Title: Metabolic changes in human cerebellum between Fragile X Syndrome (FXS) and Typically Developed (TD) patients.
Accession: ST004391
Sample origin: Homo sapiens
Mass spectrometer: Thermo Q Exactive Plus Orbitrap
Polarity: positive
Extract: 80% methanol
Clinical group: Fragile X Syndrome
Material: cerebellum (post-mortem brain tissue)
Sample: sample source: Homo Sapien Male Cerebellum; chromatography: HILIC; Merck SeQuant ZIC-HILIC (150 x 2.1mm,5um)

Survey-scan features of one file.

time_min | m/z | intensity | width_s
8.33 | 130.045 | 5.2e5 | 14
8.33 | 136.021 | 3.2e5 | 25
8.33 | 102.055 | 2.7e5 | 16
8.36 | 104.071 | 4.1e5 | 19
8.38 | 74.097 | 6.7e6 | 6
8.40 | 88.076 | 5.0e6 | 7
8.40 | 133.061 | 6.9e5 | 17
8.43 | 74.097 | 7.3e6 | 6
8.43 | 261.144 | 2.9e5 | 16
8.45 | 130.159 | 9.3e5 | 92
8.45 | 90.092 | 4.7e5 | 6
8.48 | 104.071 | 3.4e6 | 4
8.50 | 122.081 | 2.6e6 | 9
8.52 | 156.991 | 1.9e6 | 29
8.52 | 133.061 | 3.4e5 | 7
8.55 | 104.071 | 1.8e7 | 4
8.55 | 86.061 | 5.0e6 | 6
8.55 | 87.045 | 4.3e6 | 6
8.55 | 190.071 | 1.3e6 | 12
8.55 | 235.129 | 3.2e5 | 12
8.62 | 104.071 | 3.0e7 | 9
8.62 | 87.045 | 7.3e6 | 10
8.62 | 86.061 | 6.5e6 | 10
8.62 | 105.074 | 1.3e6 | 12
8.62 | 128.071 | 2.4e5 | 12
8.65 | 130.050 | 3.7e6 | 7
8.67 | 256.093 | 8.2e5 | 15
8.69 | 102.055 | 7.6e5 | 4
8.69 | 192.024 | 2.8e5 | 12
8.69 | 315.158 | 2.7e5 | 12
8.72 | 84.045 | 4.9e6 | 6
8.72 | 250.051 | 1.8e6 | 19
8.72 | 308.091 | 1.4e6 | 13
8.72 | 106.050 | 1.0e6 | 13
8.72 | 131.053 | 6.8e5 | 6
8.72 | 118.061 | 5.0e5 | 6
8.72 | 330.073 | 3.4e5 | 10
8.72 | 365.105 | 2.8e5 | 33
8.74 | 130.050 | 1.3e7 | 6
8.74 | 88.076 | 5.0e6 | 25
8.74 | 122.081 | 3.5e6 | 13
8.74 | 234.077 | 1.0e6 | 20
8.74 | 90.092 | 4.6e5 | 28
8.74 | 384.115 | 4.0e5 | 10
8.74 | 92.037 | 3.5e5 | 233
8.74 | 148.066 | 3.0e5 | 12
8.74 | 140.986 | 2.5e5 | 39
8.77 | 216.063 | 5.1e6 | 13
8.77 | 238.045 | 1.6e6 | 12
8.77 | 254.019 | 6.4e5 | 10
8.77 | 198.053 | 5.6e5 | 13
8.77 | 351.033 | 5.5e5 | 12
8.77 | 245.007 | 4.2e5 | 13
8.79 | 148.060 | 5.1e7 | 13
8.79 | 102.055 | 2.1e6 | 10
8.79 | 171.076 | 3.7e5 | 13
8.79 | 85.048 | 2.6e5 | 13
8.82 | 246.156 | 3.7e5 | 12
8.84 | 74.097 | 7.2e6 | 32
8.84 | 149.064 | 2.7e6 | 13
8.84 | 113.108 | 2.4e6 | 64
8.84 | 206.055 | 1.0e6 | 12
8.84 | 262.050 | 7.9e5 | 12
8.84 | 222.029 | 5.4e5 | 13
8.84 | 198.037 | 4.4e5 | 13
8.86 | 184.073 | 4.4e7 | 12
8.86 | 176.103 | 4.4e6 | 10
8.86 | 159.076 | 2.6e6 | 12
8.86 | 176.055 | 8.9e5 | 13
8.86 | 367.139 | 7.4e5 | 9
8.86 | 198.085 | 4.7e5 | 12
8.86 | 158.045 | 3.8e5 | 10
8.86 | 395.161 | 2.9e5 | 10
8.89 | 88.040 | 3.2e5 | 7
8.91 | 452.217 | 3.2e5 | 12
8.91 | 220.019 | 2.5e5 | 16
8.94 | 134.045 | 2.0e6 | 12
8.96 | 83.061 | 3.3e5 | 37
8.98 | 241.129 | 9.6e6 | 13
8.98 | 156.077 | 8.5e6 | 13
8.98 | 110.072 | 1.3e6 | 13
8.98 | 230.991 | 7.8e5 | 13
8.98 | 223.119 | 5.1e5 | 13
8.98 | 187.001 | 5.0e5 | 15
9.01 | 228.028 | 3.4e5 | 15
9.01 | 272.017 | 3.0e5 | 13
9.03 | 74.097 | 6.8e6 | 7
9.03 | 139.988 | 2.8e5 | 80
9.03 | 263.111 | 2.4e5 | 12
9.11 | 88.076 | 4.7e6 | 9
9.11 | 123.040 | 3.3e5 | 54
9.15 | 156.991 | 1.7e6 | 7
9.18 | 74.097 | 7.2e6 | 9
9.18 | 132.077 | 1.1e6 | 6
9.18 | 90.092 | 4.6e5 | 16
9.18 | 118.086 | 4.0e5 | 55
9.18 | 489.115 | 3.4e5 | 12
9.20 | 232.129 | 9.6e5 | 12
9.20 | 276.119 | 2.5e5 | 12
9.30 | 118.087 | 3.5e5 | 12
